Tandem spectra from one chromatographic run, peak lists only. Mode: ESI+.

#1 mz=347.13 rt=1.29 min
| m/z | rel. int. |
|---|---|
| 347.130 | 100 |
| 313.090 | 7 |
| 330.144 | 7 |
| 295.081 | 4 |
| 267.086 | 4 |
| 136.062 | 4 |
| 331.098 | 3 |
| 111.044 | 3 |
| 187.058 | 3 |
| 126.055 | 3 |
| 191.070 | 3 |
| 221.081 | 2 |
| 201.073 | 2 |
| 83.049 | 2 |
| 285.146 | 2 |
| 285.095 | 2 |
| 295.114 | 2 |
| 152.070 | 2 |
| 115.038 | 2 |
| 193.085 | 2 |
| 97.028 | 2 |
| 166.087 | 2 |
| 159.045 | 2 |
| 142.087 | 2 |
| 138.054 | 2 |
| 306.842 | 2 |
| 187.075 | 2 |
| 154.087 | 2 |

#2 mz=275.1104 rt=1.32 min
| m/z | rel. int. |
|---|---|
| 275.111 | 100 |
| 234.951 | 29 |
| 139.086 | 21 |
| 138.055 | 14 |
| 181.097 | 12 |
| 154.086 | 7 |
| 233.148 | 4 |
| 168.066 | 4 |
| 241.106 | 4 |
| 126.055 | 4 |
| 257.967 | 4 |
| 163.087 | 3 |
| 109.065 | 3 |
| 183.114 | 3 |
| 139.077 | 3 |
| 83.049 | 3 |
| 167.070 | 3 |
| 110.060 | 3 |
| 223.098 | 2 |
| 137.096 | 2 |
| 211.927 | 2 |
| 173.128 | 2 |
| 97.064 | 2 |
| 241.071 | 2 |
| 140.071 | 2 |
| 100.076 | 2 |
| 226.108 | 2 |
| 98.059 | 2 |

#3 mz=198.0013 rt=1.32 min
| m/z | rel. int. |
|---|---|
| 174.985 | 100 |
| 125.003 | 54 |
| 198.001 | 33 |
| 158.003 | 27 |
| 106.992 | 24 |
| 176.013 | 16 |
| 156.975 | 7 |
| 97.008 | 7 |
| 175.984 | 5 |
| 100.076 | 5 |
| 179.990 | 5 |
| 166.086 | 4 |
| 140.071 | 3 |
| 126.955 | 2 |
| 111.044 | 2 |
| 135.080 | 2 |
| 154.086 | 2 |

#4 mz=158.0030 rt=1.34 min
| m/z | rel. int. |
|---|---|
| 125.002 | 100 |
| 106.992 | 44 |
| 97.008 | 38 |
| 128.951 | 22 |
| 146.961 | 15 |
| 135.945 | 11 |
| 78.997 | 9 |
| 153.956 | 8 |
| 125.961 | 5 |
| 90.948 | 4 |
| 88.969 | 4 |
| 107.950 | 4 |

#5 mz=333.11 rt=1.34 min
| m/z | rel. int. |
|---|---|
| 333.114 | 100 |
| 253.070 | 5 |
| 187.058 | 5 |
| 111.044 | 5 |
| 271.128 | 5 |
| 299.075 | 4 |
| 316.127 | 2 |
| 128.071 | 2 |
| 301.139 | 2 |
| 151.075 | 2 |
| 271.081 | 2 |
| 83.049 | 2 |
| 140.071 | 2 |
| 281.066 | 2 |
| 170.081 | 2 |
| 289.115 | 2 |
| 207.066 | 2 |
| 138.055 | 2 |
| 302.120 | 2 |
| 173.060 | 2 |
| 211.108 | 2 |
| 135.044 | 1 |
| 299.109 | 1 |
| 136.076 | 1 |
| 85.028 | 1 |
| 97.028 | 1 |
| 173.128 | 1 |
| 163.075 | 1 |

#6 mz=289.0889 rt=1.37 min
| m/z | rel. int. |
|---|---|
| 289.089 | 100 |
| 271.076 | 5 |
| 90.977 | 3 |
| 138.055 | 3 |
| 237.909 | 2 |
| 203.102 | 1 |
| 84.960 | 1 |
| 153.055 | 1 |
| 271.131 | 1 |
| 256.941 | 1 |
| 152.071 | 1 |
| 183.065 | 1 |
| 245.113 | 1 |
| 125.060 | 1 |
| 255.087 | 1 |
| 272.079 | 1 |
| 253.067 | 1 |
| 126.055 | 1 |
| 170.081 | 1 |
| 248.902 | 1 |
| 209.081 | 1 |
| 197.044 | 1 |

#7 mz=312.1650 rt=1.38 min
| m/z | rel. int. |
|---|---|
| 295.128 | 100 |
| 296.113 | 43 |
| 267.098 | 42 |
| 295.090 | 41 |
| 267.134 | 32 |
| 294.096 | 24 |
| 288.930 | 22 |
| 250.106 | 17 |
| 177.091 | 16 |
| 231.065 | 16 |
| 205.085 | 15 |
| 161.096 | 14 |
| 161.060 | 13 |
| 175.075 | 13 |
| 232.097 | 12 |
| 124.076 | 12 |
| 140.070 | 12 |
| 249.090 | 12 |
| 278.102 | 11 |
| 185.095 | 11 |
| 231.103 | 11 |
| 249.123 | 11 |
| 203.070 | 11 |
| 95.049 | 11 |
| 268.118 | 10 |
| 152.070 | 10 |
| 139.075 | 10 |
| 203.107 | 10 |

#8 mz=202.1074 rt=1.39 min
| m/z | rel. int. |
|---|---|
| 84.045 | 100 |
| 99.044 | 60 |
| 126.055 | 56 |
| 75.044 | 55 |
| 128.071 | 52 |
| 202.107 | 50 |
| 111.044 | 49 |
| 125.059 | 45 |
| 142.086 | 42 |
| 83.049 | 34 |
| 124.076 | 25 |
| 110.060 | 25 |
| 97.065 | 24 |
| 170.081 | 24 |
| 184.970 | 22 |
| 184.097 | 22 |
| 143.070 | 21 |
| 85.029 | 20 |
| 152.071 | 18 |
| 140.071 | 17 |
| 100.076 | 16 |
| 86.060 | 15 |
| 82.065 | 15 |
| 98.060 | 14 |
| 95.049 | 8 |
| 157.101 | 8 |
| 87.044 | 7 |
| 81.034 | 7 |

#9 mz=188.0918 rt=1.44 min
| m/z | rel. int. |
|---|---|
| 128.071 | 100 |
| 111.044 | 43 |
| 146.081 | 41 |
| 170.081 | 31 |
| 114.055 | 26 |
| 84.045 | 26 |
| 156.066 | 21 |
| 188.093 | 19 |
| 83.049 | 17 |
| 126.055 | 14 |
| 86.060 | 13 |
| 96.045 | 12 |
| 110.060 | 11 |
| 97.028 | 10 |
| 129.054 | 10 |
| 82.065 | 8 |
| 98.060 | 8 |
| 129.074 | 8 |
| 85.029 | 7 |
| 142.086 | 6 |
| 165.982 | 6 |
| 87.044 | 6 |
| 152.071 | 5 |
| 140.070 | 5 |
| 171.084 | 5 |
| 125.060 | 5 |
| 99.044 | 3 |
| 112.047 | 3 |

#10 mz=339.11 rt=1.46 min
| m/z | rel. int. |
|---|---|
| 339.115 | 100 |
| 321.106 | 55 |
| 322.093 | 54 |
| 323.124 | 35 |
| 322.132 | 31 |
| 293.111 | 31 |
| 321.144 | 30 |
| 294.096 | 30 |
| 295.129 | 24 |
| 304.081 | 24 |
| 232.098 | 23 |
| 111.044 | 23 |
| 276.087 | 22 |
| 304.119 | 13 |
| 248.092 | 12 |
| 275.098 | 11 |
| 277.118 | 11 |
| 85.029 | 10 |
| 204.066 | 10 |
| 168.065 | 9 |
| 303.097 | 9 |
| 109.065 | 9 |
| 138.056 | 9 |
| 173.097 | 9 |
| 294.136 | 9 |
| 250.071 | 9 |
| 204.101 | 9 |
| 315.885 | 9 |

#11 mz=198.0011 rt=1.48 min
| m/z | rel. int. |
|---|---|
| 174.985 | 100 |
| 125.003 | 59 |
| 198.001 | 34 |
| 158.003 | 29 |
| 106.992 | 26 |
| 176.013 | 20 |
| 97.008 | 9 |
| 175.984 | 7 |
| 156.975 | 7 |
| 100.076 | 5 |
| 179.990 | 4 |
| 166.086 | 4 |
| 126.956 | 3 |
| 154.086 | 3 |
| 140.071 | 2 |
| 181.086 | 2 |
| 153.055 | 2 |
| 181.098 | 2 |
| 111.044 | 2 |
| 139.039 | 2 |
| 163.075 | 2 |

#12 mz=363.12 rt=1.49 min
| m/z | rel. int. |
|---|---|
| 363.123 | 100 |
| 149.024 | 16 |
| 346.142 | 7 |
| 283.079 | 5 |
| 152.057 | 4 |
| 329.082 | 4 |
| 347.125 | 4 |
| 168.066 | 4 |
| 99.044 | 4 |
| 345.105 | 4 |
| 221.083 | 3 |
| 319.127 | 3 |
| 83.049 | 3 |
| 126.055 | 3 |
| 138.055 | 3 |
| 205.088 | 3 |
| 111.044 | 3 |
| 168.082 | 3 |
| 109.065 | 2 |
| 183.891 | 2 |
| 125.060 | 2 |
| 207.234 | 2 |
| 93.070 | 2 |

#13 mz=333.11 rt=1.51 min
| m/z | rel. int. |
|---|---|
| 333.114 | 100 |
| 316.128 | 4 |
| 253.071 | 3 |
| 128.071 | 3 |
| 299.076 | 3 |
| 95.049 | 3 |
| 289.116 | 3 |
| 187.059 | 2 |
| 299.109 | 2 |
| 110.060 | 2 |
| 201.074 | 2 |
| 317.116 | 2 |
| 253.108 | 2 |
| 281.102 | 2 |
| 111.044 | 2 |
| 209.080 | 2 |
| 188.070 | 2 |
| 83.049 | 2 |
| 271.082 | 2 |
| 221.082 | 2 |
| 202.108 | 2 |
| 243.987 | 2 |
| 212.093 | 2 |
| 109.065 | 2 |
| 127.039 | 2 |
| 207.064 | 2 |
| 124.076 | 2 |
| 170.953 | 2 |

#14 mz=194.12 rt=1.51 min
| m/z | rel. int. |
|---|---|
| 194.117 | 100 |
| 135.044 | 55 |
| 89.060 | 46 |
| 133.086 | 12 |
| 107.049 | 5 |
| 136.047 | 5 |
| 107.070 | 3 |
| 176.107 | 2 |
| 136.075 | 2 |
| 149.059 | 2 |
| 170.973 | 2 |
| 141.970 | 2 |
| 151.096 | 1 |
| 148.075 | 1 |
| 166.086 | 1 |
| 93.070 | 1 |
| 95.049 | 1 |
| 124.075 | 1 |

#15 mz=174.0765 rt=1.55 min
| m/z | rel. int. |
|---|---|
| 132.066 | 100 |
| 128.071 | 61 |
| 100.039 | 39 |
| 142.050 | 28 |
| 114.055 | 21 |
| 156.066 | 17 |
| 96.044 | 16 |
| 86.060 | 13 |
| 174.076 | 12 |
| 126.956 | 9 |
| 144.966 | 9 |
| 88.076 | 8 |
| 133.069 | 8 |
| 97.029 | 6 |
| 133.950 | 6 |
| 156.102 | 5 |
| 129.074 | 5 |
| 85.029 | 4 |
| 83.013 | 4 |
| 115.039 | 4 |
| 98.060 | 4 |
| 148.977 | 2 |
| 87.044 | 2 |
| 97.065 | 2 |

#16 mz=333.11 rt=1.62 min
| m/z | rel. int. |
|---|---|
| 333.114 | 100 |
| 187.057 | 3 |
| 86.097 | 3 |
| 316.165 | 3 |
| 299.077 | 3 |
| 111.044 | 3 |
| 121.065 | 2 |
| 316.127 | 2 |
| 123.044 | 2 |
| 235.095 | 2 |
| 281.101 | 2 |
| 140.070 | 2 |
| 271.080 | 2 |
| 109.064 | 2 |
| 83.049 | 2 |
| 114.055 | 2 |
| 125.060 | 2 |
| 163.076 | 2 |
| 151.994 | 2 |
| 135.080 | 2 |
| 193.086 | 2 |
| 317.085 | 2 |
| 257.065 | 2 |
| 253.107 | 2 |
| 86.060 | 2 |
| 215.139 | 2 |
| 126.055 | 2 |
| 139.076 | 2 |

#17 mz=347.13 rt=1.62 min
| m/z | rel. int. |
|---|---|
| 347.130 | 100 |
| 313.090 | 7 |
| 249.076 | 7 |
| 136.062 | 6 |
| 173.129 | 4 |
| 267.087 | 3 |
| 295.081 | 3 |
| 187.059 | 3 |
| 110.060 | 3 |
| 285.091 | 2 |
| 128.071 | 2 |
| 303.099 | 2 |
| 231.065 | 2 |
| 227.736 | 2 |
| 303.134 | 2 |
| 97.029 | 2 |
| 179.070 | 2 |
| 246.031 | 2 |
| 163.077 | 2 |
| 295.117 | 2 |
| 201.126 | 2 |
| 315.103 | 2 |
| 153.055 | 2 |
| 121.065 | 2 |
| 228.956 | 2 |
| 111.044 | 2 |
| 83.049 | 2 |
| 175.074 | 2 |

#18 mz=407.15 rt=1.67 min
| m/z | rel. int. |
|---|---|
| 407.148 | 100 |
| 390.127 | 32 |
| 361.139 | 6 |
| 373.106 | 6 |
| 263.147 | 6 |
| 96.045 | 5 |
| 203.070 | 5 |
| 297.977 | 5 |
| 343.127 | 5 |
| 155.085 | 5 |
| 83.049 | 4 |
| 165.056 | 4 |
| 207.975 | 4 |
| 97.065 | 4 |
| 156.174 | 4 |
| 138.055 | 4 |

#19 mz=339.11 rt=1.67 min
| m/z | rel. int. |
|---|---|
| 339.114 | 100 |
| 321.106 | 60 |
| 323.121 | 52 |
| 322.090 | 50 |
| 276.086 | 42 |
| 322.133 | 37 |
| 232.097 | 32 |
| 303.096 | 30 |
| 304.081 | 28 |
| 204.102 | 27 |
| 294.095 | 26 |
| 321.145 | 26 |
| 293.111 | 15 |
| 161.059 | 14 |
| 152.070 | 14 |
| 260.091 | 14 |
| 234.113 | 13 |
| 321.061 | 12 |
| 140.070 | 12 |
| 305.108 | 12 |
| 201.091 | 12 |
| 161.097 | 12 |
| 278.103 | 11 |
| 276.122 | 11 |
| 266.105 | 10 |
| 279.096 | 10 |
| 250.106 | 10 |
| 277.117 | 9 |

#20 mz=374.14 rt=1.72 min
| m/z | rel. int. |
|---|---|
| 339.108 | 100 |
| 374.142 | 81 |
| 321.097 | 74 |
| 357.116 | 65 |
| 247.097 | 30 |
| 161.096 | 28 |
| 339.071 | 28 |
| 293.100 | 26 |
| 340.107 | 25 |
| 203.071 | 25 |
| 177.092 | 21 |
| 303.086 | 20 |
| 205.085 | 20 |
| 275.090 | 19 |
| 311.076 | 19 |
| 151.075 | 19 |
| 110.060 | 17 |
| 321.061 | 17 |
| 293.066 | 17 |
| 189.091 | 17 |
| 247.060 | 16 |
| 168.064 | 16 |
| 111.045 | 15 |
| 110.872 | 15 |
| 95.049 | 14 |
| 231.067 | 14 |
| 311.112 | 14 |
| 257.081 | 13 |

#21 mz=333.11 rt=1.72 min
| m/z | rel. int. |
|---|---|
| 333.114 | 100 |
| 111.044 | 4 |
| 83.049 | 4 |
| 299.076 | 4 |
| 253.071 | 3 |
| 201.074 | 3 |
| 316.077 | 3 |
| 250.048 | 3 |
| 315.097 | 3 |
| 289.116 | 3 |
| 128.071 | 3 |
| 110.060 | 2 |
| 281.102 | 2 |
| 191.071 | 2 |
| 299.109 | 2 |
| 85.029 | 2 |
| 138.055 | 2 |
| 223.057 | 2 |
| 281.063 | 2 |
| 315.027 | 2 |
| 237.781 | 2 |
| 99.044 | 2 |
| 145.100 | 2 |
| 164.089 | 2 |
| 86.096 | 2 |
| 81.034 | 2 |

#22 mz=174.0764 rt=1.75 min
| m/z | rel. int. |
|---|---|
| 128.071 | 100 |
| 132.066 | 62 |
| 96.044 | 24 |
| 156.066 | 24 |
| 114.055 | 20 |
| 86.060 | 15 |
| 142.050 | 14 |
| 100.039 | 11 |
| 174.076 | 11 |
| 88.076 | 9 |
| 126.955 | 7 |
| 129.075 | 6 |
| 144.966 | 6 |
| 98.060 | 5 |
| 133.069 | 5 |
| 85.029 | 4 |
| 156.102 | 4 |
| 117.055 | 4 |
| 142.087 | 4 |
| 133.950 | 4 |
| 115.039 | 4 |
| 99.044 | 3 |

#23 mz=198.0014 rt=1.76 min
| m/z | rel. int. |
|---|---|
| 174.985 | 100 |
| 125.003 | 58 |
| 198.001 | 33 |
| 158.003 | 29 |
| 106.992 | 28 |
| 176.014 | 22 |
| 166.086 | 11 |
| 97.008 | 8 |
| 156.975 | 8 |
| 175.984 | 7 |
| 100.076 | 6 |
| 139.086 | 4 |
| 181.099 | 4 |
| 140.070 | 4 |
| 135.080 | 4 |
| 179.991 | 3 |
| 93.070 | 3 |
| 163.075 | 3 |
| 181.085 | 3 |
| 154.086 | 3 |
| 126.955 | 3 |
| 122.060 | 3 |
| 95.049 | 3 |
| 153.054 | 2 |
| 139.039 | 2 |
| 112.076 | 2 |
| 107.086 | 2 |
| 139.075 | 2 |

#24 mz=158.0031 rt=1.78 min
| m/z | rel. int. |
|---|---|
| 125.003 | 100 |
| 106.992 | 44 |
| 97.008 | 40 |
| 128.951 | 28 |
| 146.961 | 20 |
| 135.945 | 14 |
| 78.997 | 10 |
| 153.956 | 9 |
| 125.961 | 6 |
| 90.948 | 6 |
| 88.969 | 5 |
| 107.950 | 5 |
| 114.971 | 2 |

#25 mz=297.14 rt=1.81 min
| m/z | rel. int. |
|---|---|
| 297.143 | 100 |
| 280.082 | 18 |
| 280.120 | 17 |
| 279.100 | 16 |
| 279.133 | 16 |
| 253.119 | 13 |
| 235.109 | 10 |
| 252.086 | 10 |
| 190.087 | 10 |
| 234.077 | 10 |
| 124.076 | 9 |
| 232.929 | 6 |
| 206.082 | 6 |
| 163.076 | 5 |
| 138.092 | 5 |
| 234.113 | 5 |
| 251.102 | 5 |
| 208.097 | 4 |
| 111.044 | 4 |
| 162.092 | 4 |
| 109.065 | 4 |
| 147.080 | 4 |
| 98.060 | 4 |
| 262.072 | 4 |
| 275.073 | 4 |
| 193.097 | 4 |
| 138.055 | 4 |
| 280.191 | 4 |

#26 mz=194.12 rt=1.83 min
| m/z | rel. int. |
|---|---|
| 194.118 | 100 |
| 135.044 | 52 |
| 89.060 | 24 |
| 133.086 | 6 |
| 136.048 | 5 |
| 107.049 | 4 |
| 176.071 | 3 |
| 176.106 | 2 |
| 149.060 | 2 |
| 177.103 | 2 |
| 107.070 | 1 |
| 170.973 | 1 |
| 135.080 | 1 |
| 121.065 | 1 |

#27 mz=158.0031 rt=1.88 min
| m/z | rel. int. |
|---|---|
| 125.003 | 100 |
| 106.992 | 46 |
| 97.008 | 42 |
| 128.951 | 28 |
| 146.961 | 19 |
| 135.945 | 14 |
| 153.956 | 10 |
| 78.997 | 9 |
| 125.961 | 6 |
| 90.948 | 6 |
| 88.969 | 5 |
| 107.950 | 4 |
| 114.972 | 3 |

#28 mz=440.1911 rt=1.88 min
| m/z | rel. int. |
|---|---|
| 125.060 | 100 |
| 108.044 | 95 |
| 126.055 | 95 |
| 96.044 | 76 |
| 187.072 | 41 |
| 248.088 | 25 |
| 169.061 | 22 |
| 205.083 | 15 |
| 266.097 | 14 |
| 405.125 | 13 |
| 423.138 | 12 |
| 98.060 | 12 |
| 359.115 | 11 |
| 144.065 | 6 |
| 127.058 | 6 |
| 387.112 | 6 |
| 99.044 | 5 |
| 83.049 | 5 |
| 377.130 | 5 |
| 341.103 | 5 |
| 109.029 | 5 |
| 84.045 | 4 |
| 395.147 | 4 |
| 359.073 | 4 |
| 423.090 | 4 |
| 140.070 | 4 |
| 253.086 | 4 |
| 321.097 | 4 |

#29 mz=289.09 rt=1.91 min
| m/z | rel. int. |
|---|---|
| 271.076 | 100 |
| 289.086 | 32 |
| 272.079 | 17 |
| 253.064 | 8 |
| 231.045 | 6 |
| 213.034 | 6 |
| 138.055 | 4 |
| 243.081 | 4 |
| 90.977 | 3 |
| 227.088 | 2 |
| 225.071 | 2 |

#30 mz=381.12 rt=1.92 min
| m/z | rel. int. |
|---|---|
| 364.102 | 100 |
| 363.114 | 73 |
| 364.149 | 56 |
| 365.135 | 46 |
| 335.121 | 43 |
| 336.110 | 42 |
| 318.099 | 37 |
| 346.094 | 35 |
| 319.127 | 34 |
| 227.107 | 32 |
| 346.130 | 30 |
| 176.092 | 30 |
| 274.108 | 30 |
| 299.091 | 28 |
| 363.158 | 26 |
| 337.141 | 19 |
| 345.107 | 18 |
| 317.105 | 17 |
| 201.091 | 16 |
| 347.120 | 16 |
| 189.055 | 15 |
| 189.090 | 15 |
| 321.105 | 14 |
| 95.049 | 13 |
| 157.101 | 13 |
| 187.112 | 13 |
| 322.092 | 12 |
| 136.076 | 12 |

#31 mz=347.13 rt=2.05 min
| m/z | rel. int. |
|---|---|
| 347.129 | 100 |
| 249.076 | 7 |
| 267.086 | 7 |
| 313.090 | 7 |
| 313.125 | 6 |
| 285.097 | 6 |
| 295.081 | 4 |
| 221.081 | 3 |
| 329.112 | 3 |
| 95.049 | 3 |
| 151.075 | 3 |
| 193.086 | 3 |
| 331.099 | 3 |
| 295.116 | 3 |
| 125.060 | 2 |
| 330.105 | 2 |
| 99.044 | 2 |
| 139.075 | 2 |
| 225.076 | 2 |
| 239.091 | 2 |
| 249.111 | 2 |
| 330.143 | 2 |
| 107.049 | 2 |
| 303.132 | 2 |
| 312.113 | 2 |
| 187.058 | 2 |
| 98.060 | 2 |
| 266.105 | 2 |

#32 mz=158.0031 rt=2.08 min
| m/z | rel. int. |
|---|---|
| 125.003 | 100 |
| 106.992 | 44 |
| 97.008 | 42 |
| 128.951 | 28 |
| 146.961 | 19 |
| 135.945 | 14 |
| 153.956 | 10 |
| 78.997 | 10 |
| 125.961 | 7 |
| 90.948 | 6 |
| 88.969 | 5 |
| 107.951 | 5 |
| 114.972 | 2 |
| 148.019 | 2 |

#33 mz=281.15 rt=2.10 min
| m/z | rel. int. |
|---|---|
| 281.149 | 100 |
| 263.138 | 24 |
| 245.129 | 24 |
| 136.076 | 15 |
| 264.120 | 11 |
| 264.086 | 9 |
| 237.124 | 6 |
| 263.101 | 6 |
| 236.091 | 5 |
| 246.131 | 5 |
| 111.044 | 4 |
| 218.081 | 4 |
| 220.098 | 4 |
| 192.102 | 3 |
| 236.129 | 3 |
| 119.085 | 3 |
| 178.086 | 3 |
| 246.111 | 3 |
| 124.076 | 2 |
| 147.080 | 2 |
| 235.108 | 2 |
| 162.091 | 2 |
| 218.117 | 2 |
| 221.129 | 2 |
| 150.091 | 2 |
| 264.163 | 2 |
| 265.118 | 2 |
| 175.075 | 2 |

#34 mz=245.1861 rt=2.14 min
| m/z | rel. int. |
|---|---|
| 245.186 | 100 |
| 100.112 | 97 |
| 209.165 | 23 |
| 227.175 | 10 |
| 86.097 | 10 |
| 117.139 | 9 |
| 101.116 | 9 |
| 83.086 | 5 |
| 210.149 | 4 |
| 111.044 | 3 |
| 210.168 | 3 |
| 125.060 | 3 |
| 110.060 | 2 |
| 182.154 | 2 |

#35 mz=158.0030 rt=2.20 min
| m/z | rel. int. |
|---|---|
| 125.003 | 100 |
| 106.992 | 41 |
| 97.008 | 39 |
| 128.951 | 28 |
| 146.961 | 20 |
| 135.945 | 13 |
| 153.956 | 10 |
| 78.997 | 9 |
| 125.961 | 6 |
| 90.948 | 6 |
| 88.969 | 5 |
| 107.950 | 5 |
| 148.018 | 2 |
| 114.972 | 2 |

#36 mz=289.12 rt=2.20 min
| m/z | rel. int. |
|---|---|
| 271.076 | 100 |
| 289.124 | 97 |
| 138.055 | 19 |
| 272.079 | 18 |
| 253.065 | 9 |
| 157.084 | 7 |
| 271.143 | 7 |
| 213.034 | 7 |
| 231.044 | 7 |
| 126.055 | 6 |
| 255.085 | 5 |
| 168.066 | 5 |
| 147.081 | 5 |
| 144.066 | 4 |
| 90.977 | 4 |
| 209.080 | 4 |
| 243.082 | 3 |
| 227.089 | 2 |
| 203.013 | 2 |
| 83.049 | 2 |
| 98.060 | 2 |
| 131.082 | 2 |
| 163.075 | 2 |

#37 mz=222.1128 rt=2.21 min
| m/z | rel. int. |
|---|---|
| 222.113 | 100 |
| 163.039 | 21 |
| 119.049 | 17 |
| 178.123 | 16 |
| 149.024 | 15 |
| 204.101 | 13 |
| 199.996 | 12 |
| 176.981 | 10 |
| 176.107 | 8 |
| 117.055 | 8 |
| 205.134 | 7 |
| 135.044 | 7 |
| 178.086 | 6 |
| 91.054 | 5 |
| 177.054 | 4 |
| 105.070 | 4 |
| 177.090 | 4 |
| 99.044 | 4 |
| 163.076 | 4 |
| 135.081 | 3 |
| 87.044 | 3 |
| 121.065 | 2 |
| 136.076 | 2 |
| 204.139 | 2 |
| 149.096 | 2 |
| 187.124 | 2 |
| 205.105 | 2 |
| 164.043 | 2 |

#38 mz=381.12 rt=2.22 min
| m/z | rel. int. |
|---|---|
| 381.118 | 100 |
| 176.092 | 65 |
| 363.113 | 53 |
| 364.101 | 50 |
| 336.110 | 37 |
| 365.131 | 34 |
| 364.145 | 32 |
| 318.099 | 31 |
| 317.106 | 30 |
| 335.121 | 26 |
| 345.102 | 26 |
| 346.095 | 23 |
| 363.155 | 23 |
| 111.044 | 21 |
| 271.097 | 20 |
| 318.136 | 19 |
| 187.075 | 13 |
| 175.076 | 12 |
| 138.055 | 12 |
| 337.140 | 12 |
| 173.096 | 11 |
| 149.059 | 11 |
| 243.103 | 11 |
| 227.108 | 11 |
| 228.103 | 11 |
| 336.147 | 10 |
| 300.087 | 10 |
| 199.076 | 10 |

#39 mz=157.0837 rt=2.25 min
| m/z | rel. int. |
|---|---|
| 125.003 | 100 |
| 106.992 | 44 |
| 97.008 | 37 |
| 157.084 | 11 |
| 78.997 | 9 |
| 148.019 | 2 |

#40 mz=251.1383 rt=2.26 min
| m/z | rel. int. |
|---|---|
| 234.113 | 100 |
| 251.140 | 74 |
| 104.107 | 13 |
| 233.129 | 11 |
| 234.079 | 7 |
| 206.081 | 6 |
| 146.060 | 6 |
| 216.103 | 6 |
| 206.118 | 6 |
| 233.094 | 5 |
| 86.097 | 4 |
| 190.086 | 4 |
| 162.092 | 4 |
| 219.113 | 4 |
| 163.076 | 4 |
| 234.150 | 3 |
| 207.112 | 2 |
| 178.086 | 2 |
| 105.070 | 2 |
| 124.076 | 2 |
| 107.086 | 2 |

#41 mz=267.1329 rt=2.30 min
| m/z | rel. int. |
|---|---|
| 267.134 | 100 |
| 249.124 | 38 |
| 250.105 | 19 |
| 222.111 | 9 |
| 250.071 | 8 |
| 162.092 | 8 |
| 124.076 | 7 |
| 127.039 | 6 |
| 204.102 | 6 |
| 206.117 | 5 |
| 221.130 | 5 |
| 232.098 | 5 |
| 99.044 | 5 |
| 207.114 | 5 |
| 189.103 | 4 |
| 123.080 | 4 |
| 250.146 | 3 |
| 175.075 | 3 |
| 85.029 | 3 |
| 222.077 | 3 |
| 203.119 | 3 |
| 136.076 | 2 |
| 223.110 | 2 |
| 249.086 | 2 |
| 221.080 | 2 |
| 178.123 | 2 |
| 107.085 | 2 |
| 117.070 | 2 |

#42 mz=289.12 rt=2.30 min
| m/z | rel. int. |
|---|---|
| 289.124 | 100 |
| 271.076 | 60 |
| 138.055 | 14 |
| 272.078 | 10 |
| 157.084 | 7 |
| 131.081 | 6 |
| 126.055 | 5 |
| 253.065 | 5 |
| 213.033 | 5 |
| 227.091 | 4 |
| 144.066 | 4 |
| 168.066 | 4 |
| 159.077 | 4 |
| 231.044 | 4 |
| 132.102 | 3 |
| 243.081 | 3 |
| 90.977 | 3 |
| 271.103 | 3 |
| 86.097 | 2 |
| 256.940 | 2 |
| 109.065 | 2 |
| 237.076 | 2 |
| 255.086 | 2 |
| 181.086 | 2 |
| 121.101 | 2 |
| 209.080 | 2 |
| 237.910 | 2 |
| 137.060 | 2 |

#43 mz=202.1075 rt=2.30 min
| m/z | rel. int. |
|---|---|
| 128.071 | 100 |
| 111.044 | 69 |
| 83.049 | 62 |
| 202.107 | 58 |
| 110.060 | 54 |
| 142.087 | 51 |
| 170.082 | 42 |
| 125.060 | 39 |
| 99.044 | 38 |
| 84.045 | 37 |
| 111.055 | 32 |
| 86.060 | 32 |
| 126.055 | 30 |
| 152.071 | 28 |
| 87.044 | 28 |
| 97.065 | 26 |
| 143.071 | 23 |
| 100.075 | 23 |
| 139.076 | 23 |
| 101.060 | 19 |
| 124.076 | 18 |
| 111.080 | 17 |
| 185.081 | 16 |
| 98.060 | 11 |
| 81.070 | 11 |
| 97.028 | 10 |
| 85.065 | 10 |
| 75.045 | 10 |

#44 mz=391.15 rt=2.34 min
| m/z | rel. int. |
|---|---|
| 149.024 | 100 |
| 167.034 | 10 |
| 150.027 | 8 |
| 374.130 | 7 |
| 339.106 | 4 |
| 293.102 | 4 |
| 95.049 | 2 |

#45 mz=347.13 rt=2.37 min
| m/z | rel. int. |
|---|---|
| 347.129 | 100 |
| 295.081 | 10 |
| 313.091 | 9 |
| 267.085 | 8 |
| 330.141 | 7 |
| 295.118 | 7 |
| 283.059 | 6 |
| 313.124 | 4 |
| 249.076 | 4 |
| 285.095 | 4 |
| 221.080 | 3 |
| 331.099 | 3 |
| 205.087 | 3 |
| 97.065 | 3 |
| 303.133 | 3 |
| 249.112 | 3 |
| 152.071 | 3 |
| 110.060 | 3 |
| 268.165 | 3 |
| 329.111 | 3 |
| 114.091 | 3 |
| 277.109 | 3 |
| 111.044 | 3 |
| 330.097 | 3 |
| 211.112 | 2 |
| 157.101 | 2 |
| 163.075 | 2 |
| 137.060 | 2 |

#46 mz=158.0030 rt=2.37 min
| m/z | rel. int. |
|---|---|
| 125.003 | 100 |
| 106.992 | 43 |
| 97.008 | 39 |
| 128.951 | 28 |
| 146.961 | 20 |
| 135.945 | 14 |
| 153.956 | 11 |
| 78.997 | 10 |
| 125.961 | 7 |
| 90.948 | 6 |
| 88.969 | 5 |
| 114.091 | 5 |
| 107.950 | 5 |
| 114.972 | 2 |
| 140.107 | 2 |

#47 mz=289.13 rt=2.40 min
| m/z | rel. int. |
|---|---|
| 271.076 | 100 |
| 138.055 | 39 |
| 157.084 | 26 |
| 272.078 | 21 |
| 253.066 | 14 |
| 255.086 | 13 |
| 126.055 | 13 |
| 84.045 | 8 |
| 144.065 | 8 |
| 191.070 | 8 |
| 271.104 | 5 |
| 272.165 | 5 |
| 209.081 | 5 |
| 165.055 | 5 |
| 168.066 | 5 |
| 181.086 | 5 |
| 237.076 | 5 |
| 98.060 | 4 |
| 129.054 | 4 |
| 97.029 | 4 |
| 225.074 | 4 |
| 237.112 | 4 |
| 95.049 | 4 |
| 107.050 | 4 |
| 123.081 | 4 |
| 86.097 | 4 |
| 101.060 | 4 |
| 153.056 | 4 |

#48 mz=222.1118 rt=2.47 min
| m/z | rel. int. |
|---|---|
| 222.113 | 100 |
| 204.102 | 33 |
| 120.081 | 21 |
| 117.055 | 16 |
| 166.086 | 16 |
| 176.107 | 15 |
| 205.135 | 14 |
| 178.123 | 14 |
| 119.049 | 13 |
| 163.039 | 12 |
| 199.997 | 11 |
| 149.024 | 10 |
| 176.981 | 8 |
| 177.055 | 7 |
| 178.086 | 6 |
| 91.054 | 6 |
| 135.044 | 5 |
| 177.103 | 5 |
| 205.104 | 4 |
| 163.075 | 4 |
| 204.139 | 4 |
| 133.065 | 4 |
| 162.091 | 4 |
| 149.096 | 4 |
| 149.060 | 4 |
| 105.070 | 4 |
| 87.044 | 3 |
| 177.090 | 3 |

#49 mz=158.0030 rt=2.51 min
| m/z | rel. int. |
|---|---|
| 125.003 | 100 |
| 106.992 | 45 |
| 97.008 | 41 |
| 128.951 | 28 |
| 146.962 | 20 |
| 135.946 | 14 |
| 153.956 | 10 |
| 78.997 | 10 |
| 125.961 | 7 |
| 114.091 | 7 |
| 90.948 | 7 |
| 107.951 | 6 |
| 88.969 | 5 |
| 115.047 | 3 |
| 114.972 | 3 |
| 140.107 | 2 |

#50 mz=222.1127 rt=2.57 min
| m/z | rel. int. |
|---|---|
| 222.113 | 100 |
| 204.102 | 77 |
| 176.107 | 54 |
| 205.134 | 20 |
| 147.068 | 14 |
| 117.055 | 11 |
| 205.105 | 11 |
| 163.039 | 10 |
| 178.123 | 9 |
| 177.112 | 8 |
| 176.981 | 7 |
| 119.049 | 6 |
| 199.997 | 6 |
| 161.084 | 5 |
| 120.081 | 5 |
| 149.023 | 5 |
| 163.075 | 4 |
| 166.086 | 4 |
| 177.054 | 4 |
| 148.076 | 4 |
| 178.087 | 3 |
| 135.044 | 3 |
| 91.054 | 3 |
| 204.139 | 3 |
| 160.076 | 2 |
| 135.081 | 2 |
| 87.044 | 2 |
| 149.059 | 2 |

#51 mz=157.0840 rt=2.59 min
| m/z | rel. int. |
|---|---|
| 125.003 | 100 |
| 106.992 | 46 |
| 97.008 | 38 |
| 78.997 | 9 |
| 157.084 | 8 |
| 140.107 | 5 |
| 97.065 | 3 |
| 115.047 | 2 |
| 148.019 | 2 |

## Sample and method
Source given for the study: environmental samples
Mass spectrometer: Q Exactive
Preparation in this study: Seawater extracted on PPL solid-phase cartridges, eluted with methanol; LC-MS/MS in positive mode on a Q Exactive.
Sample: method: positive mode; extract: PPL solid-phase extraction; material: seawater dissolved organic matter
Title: Marine DOM Hawaii K-Bay Survey
Tags: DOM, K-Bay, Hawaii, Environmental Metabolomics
